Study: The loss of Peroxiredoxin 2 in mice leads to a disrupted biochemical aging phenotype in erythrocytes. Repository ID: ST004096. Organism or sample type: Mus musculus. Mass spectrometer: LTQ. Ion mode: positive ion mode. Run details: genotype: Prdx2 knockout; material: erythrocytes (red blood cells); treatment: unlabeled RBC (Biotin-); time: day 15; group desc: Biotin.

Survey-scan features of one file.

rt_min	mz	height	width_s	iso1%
5.88	459.6	1.4e4	5	-
5.88	477.3	1.4e4	5	-
5.88	542.0	1.4e4	8	-
5.88	582.1	1.4e4	2	-
5.88	352.3	1.2e4	7	-
5.88	326.3	1.1e4	9	-
5.88	571.5	1.0e4	3	-
5.88	703.7	9.0e3	3	-
5.88	517.5	9.0e3	3	-
5.89	510.3	4.0e4	2	-
5.89	675.5	3.8e4	3	-
5.89	557.4	2.8e4	2	-
5.89	466.3	2.4e4	3	-
5.89	306.5	1.9e4	3	-
5.89	626.4	1.8e4	3	37
5.89	188.2	1.7e4	6	-
5.89	481.3	1.5e4	3	-
5.89	468.1	1.4e4	3	-
5.89	514.2	1.3e4	2	-
5.89	227.2	1.3e4	8	-
5.89	296.3	1.3e4	5	-
5.89	614.5	1.1e4	4	-
5.89	312.2	1.0e4	7	-
5.89	540.2	8.8e3	3	-
5.89	801.3	6.8e4	3	-
5.89	405.0	5.6e4	3	-
5.89	794.8	5.0e4	3	-
5.89	422.2	4.0e4	3	-
5.89	503.4	3.2e4	3	34
5.89	818.5	3.0e4	2	-
5.89	410.0	2.9e4	4	-
5.89	464.1	2.1e4	3	-
5.89	524.0	1.8e4	2	-
5.89	594.3	1.6e4	3	-
5.89	490.5	1.2e4	2	-
5.89	837.3	1.1e4	6	-
5.90	405.5	5.7e4	3	-
5.90	491.5	4.8e4	2	-
5.90	825.9	4.0e4	4	-
5.90	404.3	3.9e4	3	-
5.90	926.5	3.2e4	6	-
5.90	823.8	2.8e4	5	-
5.90	519.4	2.0e4	2	-
5.90	184.2	2.0e4	5	-
5.90	310.4	1.7e4	4	-
5.90	513.4	1.6e4	5	-
5.90	494.2	1.5e4	3	-
5.90	495.3	1.4e4	2	-
5.90	624.5	1.1e4	1	-
5.90	521.5	1.1e4	4	-
5.90	771.5	1.0e4	6	-
5.90	105.0	9.6e3	5	-
5.90	645.1	9.2e3	3	-
5.90	891.5	7.5e3	3	-
5.90	370.3	7.5e3	3	-
5.91	180.2	6.7e4	11	-
5.91	795.6	6.3e4	3	-
5.91	778.0	3.2e4	4	-
5.91	520.1	1.9e4	4	52
5.91	774.3	1.3e4	3	-
5.91	902.7	1.1e4	4	-
5.91	529.6	7.8e3	2	-
5.92	408.6	6.1e4	3	-
5.92	955.7	2.3e4	4	-
5.92	453.5	1.7e4	2	-
5.92	849.3	1.3e4	5	-
5.92	842.5	1.3e4	6	-
5.92	500.4	1.3e4	3	-
5.92	222.1	1.1e4	3	-
5.92	194.3	1.1e4	5	-
5.92	920.5	8.3e3	2	-
5.92	644.0	7.4e3	2	-
5.92	911.7	1.9e4	2	-
5.92	778.5	1.2e4	3	-
5.92	244.1	1.1e4	2	-
5.92	940.4	1.0e4	2	-
5.93	881.6	9.4e3	2	-
5.93	160.3	1.3e4	3	-
5.93	864.6	9.9e3	2	-
5.93	287.2	9.7e3	8	-
5.94	548.4	1.3e4	3	-
5.94	230.1	1.3e4	3	-
5.94	436.3	1.1e4	3	-
5.94	292.2	9.5e3	3	-
5.94	319.1	7.4e3	3	-
5.95	209.1	2.7e4	15	-
5.95	925.8	2.3e4	2	-
5.95	941.1	1.4e4	3	-
5.95	176.1	9.6e3	10	-
5.95	958.9	9.4e3	2	-
5.95	863.7	8.9e3	3	-
5.95	263.2	7.9e3	4	-
5.95	816.1	5.6e4	5	-
5.95	820.0	2.1e4	2	-
5.95	837.6	1.1e4	3	-
5.95	561.6	1.0e4	2	-
5.95	252.1	7.6e3	1	-
5.96	195.1	2.0e4	15	-
5.96	771.8	1.7e4	2	-
5.96	874.5	1.7e4	4	-
5.96	318.3	1.3e4	2	-
5.96	859.3	1.2e4	2	-
5.96	304.2	1.0e4	4	-
5.96	237.2	9.4e3	2	-
5.96	341.4	9.1e3	3	-
5.96	231.1	9.1e3	4	-
5.96	428.2	8.8e3	5	-
5.97	348.1	1.1e4	2	-
5.97	437.3	1.0e4	2	-
5.97	257.4	1.0e4	2	-
5.97	774.4	1.0e4	3	-
5.97	305.5	9.1e3	3	-
5.98	406.7	2.7e4	2	-
5.98	820.5	2.6e4	3	-
5.98	834.5	1.9e4	3	-
5.98	775.4	1.9e4	3	-
5.98	723.5	1.8e4	1	-
5.98	375.4	1.7e4	1	-
5.98	776.8	1.3e4	2	-
5.98	614.6	9.0e3	2	-
5.98	456.1	5.3e4	3	-
5.98	484.2	3.4e4	5	-
5.98	835.1	3.0e4	3	-
5.98	662.6	2.6e4	2	39
5.98	846.6	8.1e3	3	-
5.99	984.6	2.1e4	3	-
5.99	485.1	2.0e4	3	-
5.99	952.0	2.0e4	3	-
5.99	469.1	1.9e4	2	-
6.00	716.3	6.4e4	5	64
6.00	829.9	5.6e4	2	45
6.00	705.6	5.5e4	3	62
6.00	524.0	4.7e4	3	-
6.00	822.2	4.2e4	2	-
6.00	603.6	3.8e4	2	-
6.00	954.7	2.6e4	2	-
6.00	841.5	2.6e4	3	-
6.00	671.5	1.4e4	3	-
6.00	342.2	1.2e4	4	-
6.00	887.3	1.2e4	5	-
6.00	730.5	5.4e4	3	69
6.00	825.1	4.9e4	2	-
6.00	481.3	2.0e4	2	-
6.00	634.8	1.9e4	3	-
6.00	712.3	1.5e4	4	-
6.00	564.3	1.4e4	5	-
6.00	740.9	1.4e4	4	-
6.00	875.3	1.2e4	7	-
6.00	510.8	1.2e4	3	-
6.00	471.2	9.3e3	5	-
6.01	495.0	5.5e4	6	-
6.01	829.4	5.3e4	4	-
6.01	819.5	4.9e4	3	-
6.01	837.9	4.0e4	4	-
6.01	622.6	2.4e4	4	-
6.01	459.3	2.3e4	3	-
6.01	251.2	1.6e4	5	-
6.01	870.6	1.4e4	12	-
6.01	612.1	9.6e3	3	-
6.01	842.1	9.6e3	5	-
6.01	595.4	9.0e3	5	-
6.01	238.1	8.9e3	4	-
6.02	824.7	5.8e4	5	-
6.02	524.7	3.7e4	2	-
6.02	528.4	3.4e4	5	-
6.02	644.6	2.1e4	2	-
6.02	664.6	1.7e4	3	-
6.02	998.6	1.5e4	2	-
6.02	987.9	1.3e4	5	-
6.02	976.1	8.5e3	3	-
6.02	799.5	4.1e4	6	-
6.02	818.6	4.0e4	5	-
6.02	467.7	3.9e4	2	-
6.02	855.7	3.1e4	4	-
6.02	754.1	2.6e4	5	-
6.02	479.4	2.4e4	2	-
6.02	315.4	1.6e4	2	-
6.03	440.2	5.3e4	2	-
6.03	757.6	4.8e4	2	-
6.03	356.3	4.5e4	17	-
6.03	654.1	8.0e3	4	-
6.04	829.9	7.1e4	2	-
6.04	828.8	7.0e4	2	-
6.04	364.5	4.4e4	4	-
6.04	681.9	2.5e4	7	-
6.04	517.5	1.6e4	2	-
6.04	373.4	9.2e3	2	-
6.04	800.1	3.6e4	3	-
6.04	844.8	2.0e4	4	-
6.04	849.5	1.6e4	4	-
6.04	755.4	1.1e4	5	-
6.04	879.1	9.2e3	2	-
6.04	143.2	9.1e3	3	-
6.05	720.4	5.5e4	4	-
6.05	327.3	1.5e4	6	-
6.05	400.3	1.4e4	2	-
6.05	839.5	1.4e4	2	-
6.05	341.8	1.1e4	3	-
6.05	662.4	1.1e4	4	-
6.05	556.1	9.8e3	3	-
